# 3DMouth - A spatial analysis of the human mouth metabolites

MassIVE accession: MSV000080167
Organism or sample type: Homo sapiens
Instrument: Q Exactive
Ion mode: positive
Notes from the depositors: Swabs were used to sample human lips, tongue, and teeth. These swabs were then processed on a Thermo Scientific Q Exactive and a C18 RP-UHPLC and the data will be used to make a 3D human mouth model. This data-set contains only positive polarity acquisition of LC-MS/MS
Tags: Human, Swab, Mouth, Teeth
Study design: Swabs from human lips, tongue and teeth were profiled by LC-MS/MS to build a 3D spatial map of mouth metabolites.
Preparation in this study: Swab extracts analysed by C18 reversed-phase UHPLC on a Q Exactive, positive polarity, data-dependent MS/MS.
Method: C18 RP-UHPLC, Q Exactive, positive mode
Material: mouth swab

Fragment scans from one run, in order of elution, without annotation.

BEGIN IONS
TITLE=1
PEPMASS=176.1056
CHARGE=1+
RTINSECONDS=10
91.0546 28
114.0915 19
114.9732 10
119.0493 100
125.9631 10
128.9525 51
134.0490 10
135.9472 23
146.9632 44
149.0728 14
150.0570 12
153.9582 20
159.0572 12
172.9526 20
END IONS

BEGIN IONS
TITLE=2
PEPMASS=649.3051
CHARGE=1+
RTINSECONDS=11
111.0449 12
129.0558 7
135.9027 5
155.0703 100
173.0836 36
217.1103 32
378.3306 6
389.1855 7
END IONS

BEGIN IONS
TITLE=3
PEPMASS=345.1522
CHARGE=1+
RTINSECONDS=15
96.8892 2
114.0935 3
122.9750 3
155.0726 11
173.0827 9
250.9407 3
282.7988 2
322.8695 9
345.1519 100
END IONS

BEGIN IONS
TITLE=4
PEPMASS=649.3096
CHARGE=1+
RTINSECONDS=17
111.0453 11
127.0767 6
155.0703 100
173.0834 27
197.0871 6
217.1101 24
249.8103 4
306.0254 5
389.1825 6
633.7137 5
END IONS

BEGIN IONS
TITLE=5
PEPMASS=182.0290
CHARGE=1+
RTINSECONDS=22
90.9481 6
113.9639 78
116.9663 15
130.9819 20
131.9742 44
141.9585 12
144.9974 16
156.9973 7
159.0130 100
159.9690 19
160.0135 11
161.0089 5
END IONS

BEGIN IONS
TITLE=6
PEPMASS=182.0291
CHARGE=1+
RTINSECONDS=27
90.9482 6
113.9639 77
116.9663 16
130.9818 20
131.9741 42
141.9585 11
144.9973 16
156.9974 8
159.0130 100
159.9690 18
160.0134 10
161.0091 4
END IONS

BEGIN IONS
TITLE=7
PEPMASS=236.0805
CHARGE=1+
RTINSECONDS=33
111.0456 8
155.0702 32
163.0276 15
169.9329 22
173.0834 8
183.9121 21
201.9257 21
203.9387 24
213.9224 100
214.0887 9
214.9258 9
219.9365 11
231.9331 18
236.0843 47
END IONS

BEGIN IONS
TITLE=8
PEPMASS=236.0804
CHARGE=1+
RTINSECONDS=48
155.0701 34
163.0301 12
169.9327 22
173.0833 10
183.9120 19
193.0999 6
201.9227 24
203.9415 18
213.9225 100
214.0858 10
214.9263 6
219.9334 14
231.9331 21
236.0844 26
END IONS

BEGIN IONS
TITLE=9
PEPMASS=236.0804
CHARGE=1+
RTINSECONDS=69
155.0702 31
163.0301 13
169.9330 18
173.0832 10
183.9147 18
201.9225 20
203.9414 19
213.9226 100
214.0888 7
214.9230 9
217.1107 6
219.9334 9
231.9328 18
236.0801 36
END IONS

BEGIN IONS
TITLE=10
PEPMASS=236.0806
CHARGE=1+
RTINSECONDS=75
111.0456 11
155.0703 32
163.0301 12
169.9331 22
173.0811 12
183.9122 20
201.9258 20
203.9387 22
213.9225 100
214.0852 11
214.9269 8
219.9364 9
231.9331 17
236.0804 37
END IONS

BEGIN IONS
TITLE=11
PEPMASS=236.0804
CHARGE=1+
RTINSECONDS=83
111.0457 9
155.0700 36
163.0278 15
169.9327 21
173.0833 10
183.9123 22
193.0999 7
201.9227 22
203.9413 23
213.9224 100
214.0864 9
219.9362 8
231.9330 19
236.0803 34
END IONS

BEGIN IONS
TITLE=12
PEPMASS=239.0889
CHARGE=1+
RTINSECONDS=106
84.9609 45
89.0612 100
90.0641 12
133.0871 39
155.9759 14
194.9437 74
195.1250 21
200.9207 22
202.9182 13
209.0638 9
217.9629 78
218.9320 14
219.1280 10
END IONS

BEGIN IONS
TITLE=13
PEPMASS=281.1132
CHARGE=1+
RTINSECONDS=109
89.0602 35
107.0717 29
147.0564 5
175.0525 16
193.0628 6
193.0973 29
219.0567 7
219.0798 100
220.0834 13
237.0872 40
END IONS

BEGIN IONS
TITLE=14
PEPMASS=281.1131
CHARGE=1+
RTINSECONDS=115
89.0613 37
107.0720 28
147.0564 9
175.0526 15
193.1007 21
219.0801 100
220.0834 14
237.0870 36
END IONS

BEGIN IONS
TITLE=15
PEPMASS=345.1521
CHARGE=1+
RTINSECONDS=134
79.9788 2
83.0500 2
123.0920 17
151.0880 3
155.0714 4
173.0828 2
217.1093 2
299.1519 2
322.8671 2
345.1517 100
END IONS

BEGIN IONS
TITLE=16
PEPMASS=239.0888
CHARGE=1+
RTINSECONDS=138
84.0378 9
84.9607 37
89.0602 100
109.9820 12
133.0875 42
155.9759 18
177.9528 9
186.9292 9
194.9463 44
195.1246 19
200.9210 17
215.9222 11
217.9619 38
218.9308 16
END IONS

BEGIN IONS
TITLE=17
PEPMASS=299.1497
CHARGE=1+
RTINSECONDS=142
102.0918 8
106.0656 7
108.0696 4
123.0918 100
123.1183 5
124.0952 7
151.0866 37
193.1385 9
202.1097 4
END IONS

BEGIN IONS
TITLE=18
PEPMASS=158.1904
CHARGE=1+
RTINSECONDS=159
88.9689 10
90.9482 19
97.0080 25
106.9922 22
107.9507 11
113.9639 14
125.0026 61
125.9611 20
128.9508 66
131.9742 10
135.9453 37
146.9612 58
153.9558 32
158.1903 100
END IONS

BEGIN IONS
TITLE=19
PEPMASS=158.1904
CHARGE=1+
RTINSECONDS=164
88.9690 9
90.9482 15
97.0080 23
106.9922 19
107.9507 9
113.9639 12
125.0026 54
125.9611 17
128.9508 57
131.9743 9
135.9453 29
146.9612 47
153.9558 26
158.1903 100
END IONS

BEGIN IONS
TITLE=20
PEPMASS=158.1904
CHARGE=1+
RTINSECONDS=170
88.9689 8
90.9482 13
97.0080 22
106.9922 19
107.9507 8
113.9639 10
125.0026 52
125.9611 15
128.9508 52
131.9742 8
135.9453 27
146.9612 44
153.9557 23
158.1902 100
END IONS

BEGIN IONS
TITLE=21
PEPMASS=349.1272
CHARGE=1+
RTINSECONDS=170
90.9779 7
105.9056 3
114.0930 22
155.0722 8
173.0700 7
173.0834 5
217.1090 8
349.1270 100
END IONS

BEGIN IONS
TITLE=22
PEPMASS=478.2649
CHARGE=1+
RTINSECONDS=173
96.0143 6
155.0702 100
156.0760 9
173.0829 14
217.1086 9
350.9035 7
389.1822 11
433.2069 96
434.2146 15
END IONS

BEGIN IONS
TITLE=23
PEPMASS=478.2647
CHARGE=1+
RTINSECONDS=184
111.0455 8
139.8879 4
155.0724 81
156.0753 10
173.0834 21
217.1091 10
252.1914 5
312.6866 5
345.1570 4
389.1826 7
433.2066 100
434.2143 19
435.2208 5
478.2652 59
END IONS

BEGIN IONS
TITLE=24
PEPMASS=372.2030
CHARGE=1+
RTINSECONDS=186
140.0681 5
151.0865 100
152.0901 10
327.1448 17
328.1472 5
END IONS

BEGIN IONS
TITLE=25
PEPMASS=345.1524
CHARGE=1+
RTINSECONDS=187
83.0505 2
84.0823 2
113.0437 2
123.0918 12
151.0864 24
152.0910 2
155.0722 9
169.0446 2
173.0823 3
327.1493 2
345.1518 100
END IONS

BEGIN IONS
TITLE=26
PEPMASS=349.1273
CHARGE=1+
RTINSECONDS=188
114.0930 1
155.0726 1
173.0685 14
174.0721 2
199.0510 2
349.1268 100
END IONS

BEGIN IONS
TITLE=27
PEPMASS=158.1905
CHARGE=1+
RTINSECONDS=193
88.9689 10
90.9481 16
97.0080 27
106.9922 21
107.9506 10
113.9639 11
125.0026 61
125.9611 16
128.9508 56
131.9742 9
135.9453 28
146.9612 52
153.9558 27
158.1902 100
END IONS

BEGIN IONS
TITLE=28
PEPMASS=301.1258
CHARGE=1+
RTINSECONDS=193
89.0612 2
123.1178 3
155.0712 4
194.9431 3
212.9526 3
301.1255 100
END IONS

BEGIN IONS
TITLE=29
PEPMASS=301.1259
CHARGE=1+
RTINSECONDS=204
84.9606 2
138.0564 2
155.0709 2
184.9595 2
194.9433 2
212.9539 3
217.9592 2
301.1254 100
END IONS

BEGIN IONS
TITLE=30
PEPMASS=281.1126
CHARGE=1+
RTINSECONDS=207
89.0602 35
107.0718 25
147.0570 9
175.0529 16
193.0627 5
193.1002 25
219.0762 100
220.0833 13
237.0869 36
END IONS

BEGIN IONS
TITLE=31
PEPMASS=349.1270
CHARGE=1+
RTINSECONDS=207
90.9777 11
111.0451 6
114.0929 15
115.0961 3
143.0947 5
155.0718 5
173.0707 12
217.1090 5
232.9306 3
257.0779 3
291.1622 3
349.1266 100
END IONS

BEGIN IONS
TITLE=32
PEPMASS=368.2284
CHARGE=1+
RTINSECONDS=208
76.9367 5
106.0670 6
114.0928 13
123.1177 6
133.0773 9
137.9245 6
140.0690 7
149.0722 13
151.0866 100
152.0910 7
167.2107 5
217.1099 23
255.1503 6
END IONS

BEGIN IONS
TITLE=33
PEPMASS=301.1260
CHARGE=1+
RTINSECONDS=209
124.0972 2
194.9435 10
197.1290 2
212.9532 7
217.9591 2
301.1255 100
END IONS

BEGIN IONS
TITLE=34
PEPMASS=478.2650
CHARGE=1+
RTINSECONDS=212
111.0450 5
133.0666 15
134.0689 4
155.0724 62
156.0751 4
173.0836 17
217.1101 12
389.1874 15
433.2069 100
434.2101 25
478.2643 52
END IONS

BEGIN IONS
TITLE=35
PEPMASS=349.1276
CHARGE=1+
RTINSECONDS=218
90.9776 8
114.0916 21
155.0723 13
173.0706 12
181.9336 3
217.1096 6
349.1262 100
END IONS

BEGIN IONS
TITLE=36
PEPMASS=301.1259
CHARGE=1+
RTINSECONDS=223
89.0608 2
102.0922 4
155.0709 2
184.9582 2
194.9433 6
209.9320 2
212.9544 9
301.1255 100
END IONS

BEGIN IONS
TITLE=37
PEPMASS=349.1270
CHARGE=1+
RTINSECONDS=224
78.0641 3
90.9781 14
111.0454 7
114.0918 29
115.0956 3
128.0656 3
143.0960 5
155.0723 8
173.0694 5
173.0827 4
217.1096 7
349.1263 100
END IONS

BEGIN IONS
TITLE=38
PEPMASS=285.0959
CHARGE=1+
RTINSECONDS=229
89.0611 5
121.1036 6
184.2091 10
194.9492 7
205.9698 6
239.0928 8
248.9656 6
263.9072 11
285.0991 100
END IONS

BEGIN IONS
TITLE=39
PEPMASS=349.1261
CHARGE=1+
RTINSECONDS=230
88.9298 4
90.9723 3
90.9780 16
111.0455 6
114.0928 19
155.0724 16
173.0701 8
173.0835 5
217.1097 15
318.8991 4
349.1268 100
END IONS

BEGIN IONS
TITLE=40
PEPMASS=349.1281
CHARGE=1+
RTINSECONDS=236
90.9779 7
94.9911 3
101.0250 4
111.0454 8
114.0915 29
115.0964 4
155.0721 16
173.0695 8
173.0834 16
217.1089 8
222.2216 5
255.2230 5
349.1267 100
END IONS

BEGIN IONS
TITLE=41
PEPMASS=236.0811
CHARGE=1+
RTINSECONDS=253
111.0454 29
155.0723 87
156.0755 9
163.0280 33
169.9358 21
173.0834 46
181.0396 11
193.0976 31
201.9252 17
203.9403 10
213.9227 100
214.0858 34
217.1108 18
236.0843 97
END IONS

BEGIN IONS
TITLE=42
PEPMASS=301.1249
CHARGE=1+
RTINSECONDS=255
123.1172 2
155.0719 2
186.2243 3
301.1254 100
END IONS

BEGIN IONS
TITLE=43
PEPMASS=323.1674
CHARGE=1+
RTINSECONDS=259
83.0505 4
89.0613 5
101.0611 5
111.0456 28
129.0546 11
155.0702 47
156.0762 5
173.0808 65
174.0870 5
199.0995 6
217.1069 100
218.1102 16
261.1329 8
END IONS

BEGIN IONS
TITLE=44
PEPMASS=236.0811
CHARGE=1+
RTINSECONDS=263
111.0455 25
155.0702 74
156.0755 14
163.0276 32
169.9346 14
173.0812 35
178.1225 100
181.0405 14
193.1000 15
201.9262 17
213.9259 57
214.0852 32
217.1104 16
236.0804 81
END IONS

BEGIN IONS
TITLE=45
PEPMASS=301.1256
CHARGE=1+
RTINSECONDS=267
89.0612 2
155.0716 3
179.1260 1
186.2237 1
248.8573 1
254.2853 5
280.7159 1
301.1255 100
END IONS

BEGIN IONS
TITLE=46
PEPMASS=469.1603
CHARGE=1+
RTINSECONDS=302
87.3484 23
90.6514 30
103.0764 26
132.3781 24
133.0662 100
137.5002 30
210.6615 27
261.5439 32
END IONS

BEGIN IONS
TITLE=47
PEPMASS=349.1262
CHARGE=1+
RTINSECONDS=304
90.9771 25
104.0236 3
111.0452 6
114.0928 23
114.1555 4
155.0725 20
173.0700 16
173.0830 7
176.9675 3
217.1091 7
232.9322 4
300.9198 4
349.1269 100
END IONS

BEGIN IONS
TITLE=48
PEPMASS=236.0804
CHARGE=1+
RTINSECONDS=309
111.0454 26
129.0563 18
155.0702 98
163.0277 46
173.0830 37
183.9146 10
193.1003 25
201.9248 11
203.9401 10
213.9225 63
214.0885 26
217.1096 20
231.9354 11
236.0802 100
END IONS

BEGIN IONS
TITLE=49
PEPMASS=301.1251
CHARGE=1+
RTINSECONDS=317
81.0708 2
83.0868 1
84.9610 2
89.0609 2
109.1022 2
113.0618 1
149.1333 1
155.0713 4
181.0638 1
301.1255 100
END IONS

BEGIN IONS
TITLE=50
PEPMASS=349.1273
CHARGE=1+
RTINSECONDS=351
90.9773 21
111.0447 5
114.0857 2
114.0928 16
131.1376 3
138.1346 2
155.0724 13
173.0702 10
173.0825 10
217.1093 5
349.1269 100
END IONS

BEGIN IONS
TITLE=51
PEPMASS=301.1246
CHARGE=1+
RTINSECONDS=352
82.0242 1
83.0867 2
84.9610 1
95.0869 2
155.0719 3
187.2268 2
188.2312 2
237.7420 1
256.9595 1
301.1254 100
END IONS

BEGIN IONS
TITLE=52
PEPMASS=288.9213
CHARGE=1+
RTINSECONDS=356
90.9772 88
114.0916 45
128.1446 6
155.0719 6
158.1174 100
220.9351 26
227.1667 4
242.2145 15
266.9132 4
END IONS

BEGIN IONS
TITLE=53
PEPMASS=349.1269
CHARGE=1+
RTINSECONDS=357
77.0077 2
90.9780 15
111.0454 10
114.0918 21
155.0725 14
173.0704 9
173.0835 4
173.1861 3
195.9754 3
217.1091 5
282.9082 4
300.9182 4
333.2812 3
349.1268 100
END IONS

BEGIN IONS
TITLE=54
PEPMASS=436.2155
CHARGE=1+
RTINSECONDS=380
83.0502 8
89.0610 10
90.9776 6
111.0455 18
129.0559 9
149.0252 17
155.0723 100
156.0737 63
157.0776 38
173.0833 21
174.0856 10
200.2373 91
201.2433 17
217.1091 8
END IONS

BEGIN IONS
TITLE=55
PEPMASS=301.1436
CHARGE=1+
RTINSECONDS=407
81.0712 91
83.0866 48
84.9608 46
89.0610 64
95.0869 98
97.1026 52
109.1019 68
155.0719 100
186.2233 65
253.0771 59
271.0883 70
284.2990 70
297.0685 60
END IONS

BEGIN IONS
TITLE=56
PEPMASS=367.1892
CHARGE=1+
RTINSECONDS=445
116.9721 51
116.9847 29
145.0176 28
158.9949 30
173.0107 64
174.9924 76
177.0081 54
189.0055 91
191.0038 27
303.1466 96
305.1414 39
321.1567 100
323.1523 43
339.1676 49
END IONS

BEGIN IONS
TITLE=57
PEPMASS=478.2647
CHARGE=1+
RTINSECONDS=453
153.1310 5
155.0723 100
156.0749 7
173.0834 19
217.1096 11
223.0670 11
225.0455 8
296.7841 5
299.0672 28
355.0753 6
389.1856 10
433.2064 80
434.2168 20
478.2717 25
END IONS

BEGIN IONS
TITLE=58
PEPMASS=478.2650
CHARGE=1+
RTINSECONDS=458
96.9974 6
97.0645 6
106.1092 8
111.0454 9
155.0723 96
173.0818 16
185.8598 7
200.2393 12
217.1095 12
262.1734 8
389.1920 8
433.2079 100
434.2159 7
478.2663 19
END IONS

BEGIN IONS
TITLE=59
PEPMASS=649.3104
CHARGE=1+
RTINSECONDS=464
111.0453 13
155.0702 100
156.0751 5
173.0833 20
217.1107 27
END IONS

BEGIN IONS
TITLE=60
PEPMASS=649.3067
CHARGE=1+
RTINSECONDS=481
111.0448 10
155.0723 100
156.0753 16
173.0832 25
202.1806 4
217.1107 31
END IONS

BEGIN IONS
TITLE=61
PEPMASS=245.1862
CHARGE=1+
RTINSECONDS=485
114.0916 100
115.0951 7
118.9675 6
124.0870 38
158.1175 20
198.2215 19
199.2248 6
235.8952 7
240.8738 4
245.1859 67
END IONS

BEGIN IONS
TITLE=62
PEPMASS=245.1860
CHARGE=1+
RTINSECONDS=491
114.0916 100
115.0951 7
118.9675 5
124.0871 44
158.1176 23
198.2217 17
199.2253 6
235.8955 7
245.1858 61
END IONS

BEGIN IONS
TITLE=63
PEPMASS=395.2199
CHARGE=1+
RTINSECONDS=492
116.9735 37
158.9950 29
173.0107 57
174.9902 77
177.0081 50
189.0056 86
191.0038 23
203.0211 30
313.1672 24
331.1774 100
333.1728 30
349.1880 84
351.1839 28
367.1982 30
END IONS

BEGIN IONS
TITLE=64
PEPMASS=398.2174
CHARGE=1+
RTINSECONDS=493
118.9676 50
160.9927 42
175.0086 54
176.9879 88
178.9856 39
179.0036 60
191.0012 93
193.0013 38
333.1732 100
334.1757 48
335.1711 45
351.1835 85
352.1860 42
369.1941 44
END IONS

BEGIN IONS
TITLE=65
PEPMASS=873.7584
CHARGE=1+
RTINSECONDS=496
200.2372 100
201.2407 13
270.3153 15
END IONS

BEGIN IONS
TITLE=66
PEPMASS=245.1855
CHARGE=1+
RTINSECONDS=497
114.0916 100
115.0950 7
118.9677 4
124.0871 53
158.1175 26
198.2216 20
199.2251 8
235.8951 7
245.1859 66
END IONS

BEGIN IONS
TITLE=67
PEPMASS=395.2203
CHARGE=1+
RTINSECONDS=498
116.9735 35
158.9950 29
173.0107 54
174.9924 74
177.0081 49
189.0056 78
191.0039 24
203.0212 27
313.1669 23
331.1776 100
333.1732 28
349.1883 83
351.1841 26
367.1986 32
END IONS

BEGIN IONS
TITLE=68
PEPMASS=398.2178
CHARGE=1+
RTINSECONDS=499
118.9679 39
132.9959 35
175.0085 71
176.9880 87
178.9857 39
179.0038 58
191.0010 79
193.0013 40
333.1733 100
334.1756 50
335.1718 49
351.1906 89
352.1870 52
353.1890 44
END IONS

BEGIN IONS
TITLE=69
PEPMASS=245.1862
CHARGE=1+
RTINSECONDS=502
114.0916 100
115.0949 6
118.9676 5
124.0871 46
158.1175 21
198.2216 19
199.2252 7
230.8897 4
235.8955 8
240.8739 6
245.1858 63
END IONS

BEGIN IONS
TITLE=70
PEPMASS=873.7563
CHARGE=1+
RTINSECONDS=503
200.2371 100
201.2407 14
270.3150 14
END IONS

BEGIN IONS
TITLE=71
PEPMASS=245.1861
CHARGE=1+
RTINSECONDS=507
114.0916 100
115.0952 6
118.9675 5
124.0871 48
128.1434 4
155.0706 4
158.1175 22
198.2216 23
199.2251 8
230.8903 5
235.8951 7
240.8738 4
245.1858 59
END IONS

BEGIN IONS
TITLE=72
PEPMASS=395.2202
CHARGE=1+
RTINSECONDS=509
116.9721 39
116.9860 23
131.0019 25
158.9973 28
173.0108 58
174.9925 71
177.0056 46
189.0057 75
191.0042 23
203.0243 26
331.1776 100
333.1728 23
349.1884 79
367.1982 29
END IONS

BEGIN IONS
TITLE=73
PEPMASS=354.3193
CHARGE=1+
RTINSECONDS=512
79.0216 19
93.0371 26
95.0164 44
113.9652 13
117.0731 22
131.0888 23
184.0734 26
218.8680 14
308.8998 100
309.9002 26
313.2980 9
326.9101 16
331.3012 21
331.9148 15
END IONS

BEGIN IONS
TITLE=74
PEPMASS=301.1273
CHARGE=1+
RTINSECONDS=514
81.0711 2
88.0772 2
95.0869 2
97.1023 2
109.0951 1
109.1020 2
155.0726 2
162.9081 3
204.1614 2
256.2300 3
256.2653 2
284.2990 3
301.1250 100
END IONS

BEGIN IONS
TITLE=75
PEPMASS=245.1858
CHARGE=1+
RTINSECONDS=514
114.0916 100
115.0949 8
118.9676 5
124.0870 51
158.1175 22
198.2215 25
199.2250 9
212.8790 4
230.8900 5
235.8954 8
240.8740 4
245.1857 59
END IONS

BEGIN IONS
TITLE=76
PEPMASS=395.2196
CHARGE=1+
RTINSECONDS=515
116.9721 38
131.0002 25
158.9947 34
173.0107 57
174.9922 69
177.0055 46
187.0270 25
189.0058 88
203.0215 28
331.1776 100
333.1728 29
349.1880 82
351.1916 23
367.1987 38
END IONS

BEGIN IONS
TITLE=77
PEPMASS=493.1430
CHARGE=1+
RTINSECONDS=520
155.0700 71
208.8866 7
217.1092 12
307.1141 7
363.1790 25
364.1794 9
389.1830 7
411.0919 100
412.0940 51
419.2377 8
420.2448 7
429.1106 22
433.2068 55
447.1179 8
END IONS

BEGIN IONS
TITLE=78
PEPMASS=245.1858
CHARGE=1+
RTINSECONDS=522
114.0916 100
115.0948 6
118.9675 8
124.0870 62
128.1435 5
158.1175 22
198.2216 27
199.2249 11
230.8898 6
235.8951 10
240.8742 6
245.1858 59
END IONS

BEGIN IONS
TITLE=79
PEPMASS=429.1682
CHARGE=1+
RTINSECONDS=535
89.0611 45
90.9780 58
103.0765 30
121.9677 43
123.9659 17
144.9833 23
164.9241 17
195.0005 18
200.2391 19
347.2026 24
365.2071 18
383.2961 65
384.3015 20
429.1668 100
END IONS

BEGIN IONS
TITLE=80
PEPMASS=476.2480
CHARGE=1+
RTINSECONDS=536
90.9772 17
155.0704 31
173.0834 8
200.2372 100
201.2406 22
217.1104 8
251.0463 34
252.0542 7
307.1089 27
308.1116 11
363.1715 31
364.1746 13
389.1878 6
433.2058 27
END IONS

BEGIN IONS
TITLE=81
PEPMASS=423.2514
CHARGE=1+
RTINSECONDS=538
116.9734 32
116.9860 25
145.0158 24
158.9951 27
173.0107 50
174.9924 79
177.0081 48
187.0289 23
189.0056 100
191.0038 23
203.0210 33
341.1985 26
359.2090 85
377.2195 60
END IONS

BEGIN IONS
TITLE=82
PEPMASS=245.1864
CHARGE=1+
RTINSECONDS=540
114.0916 100
115.0950 6
118.9677 6
124.0870 76
128.1434 5
158.1175 20
198.2216 33
199.2249 11
212.8800 4
230.8904 4
235.8954 8
240.8748 5
245.1859 58
END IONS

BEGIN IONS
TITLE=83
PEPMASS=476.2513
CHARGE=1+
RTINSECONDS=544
90.9773 20
155.0702 56
173.0836 12
200.2372 100
201.2409 19
217.1100 12
251.0506 17
252.0514 4
307.1088 15
363.1783 13
364.1792 4
389.1870 5
433.2064 49
434.2182 8
END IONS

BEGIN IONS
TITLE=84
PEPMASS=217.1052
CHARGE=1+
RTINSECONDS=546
83.0505 15
101.0602 12
110.0717 9
111.0444 49
126.1294 16
129.0548 25
134.0713 10
155.0702 100
156.0759 10
172.1332 35
173.0809 75
175.0976 13
176.0955 10
199.0968 10
END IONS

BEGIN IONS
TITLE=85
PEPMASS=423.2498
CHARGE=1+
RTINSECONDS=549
89.0602 27
116.9722 25
173.0107 49
174.9923 64
177.0081 38
189.0057 86
191.0040 27
203.0213 33
341.1980 25
359.2089 100
361.2112 27
377.2198 69
379.2148 26
395.2300 27
END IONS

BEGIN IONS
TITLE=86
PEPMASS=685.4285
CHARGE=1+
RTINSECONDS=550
270.2887 6
270.3152 85
271.3231 15
685.4355 100
END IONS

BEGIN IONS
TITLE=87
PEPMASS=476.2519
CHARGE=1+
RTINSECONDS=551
90.9782 9
111.0448 6
155.0702 56
156.0755 4
173.0831 13
200.2370 100
201.2437 24
217.1096 10
347.1813 5
363.1756 4
389.1893 11
431.3578 11
433.2063 55
434.2190 14
END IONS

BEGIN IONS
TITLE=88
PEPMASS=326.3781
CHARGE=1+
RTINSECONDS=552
89.0610 5
90.9771 52
102.1292 14
106.0667 10
124.0767 5
151.0865 100
152.0910 7
158.9657 7
214.2527 39
215.2571 6
233.9025 4
261.8947 18
263.8955 13
END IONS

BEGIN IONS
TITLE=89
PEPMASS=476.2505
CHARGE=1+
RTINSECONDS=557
90.9778 8
111.0452 4
155.0702 48
173.0813 16
200.2372 100
201.2406 25
217.1104 10
389.1871 8
433.2068 54
434.2106 14
END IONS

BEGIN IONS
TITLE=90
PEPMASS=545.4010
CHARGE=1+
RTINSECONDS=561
200.2371 100
201.2437 17
270.3151 15
END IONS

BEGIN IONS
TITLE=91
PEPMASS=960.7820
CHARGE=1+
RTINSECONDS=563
103.0757 12
309.2784 100
310.2813 22
END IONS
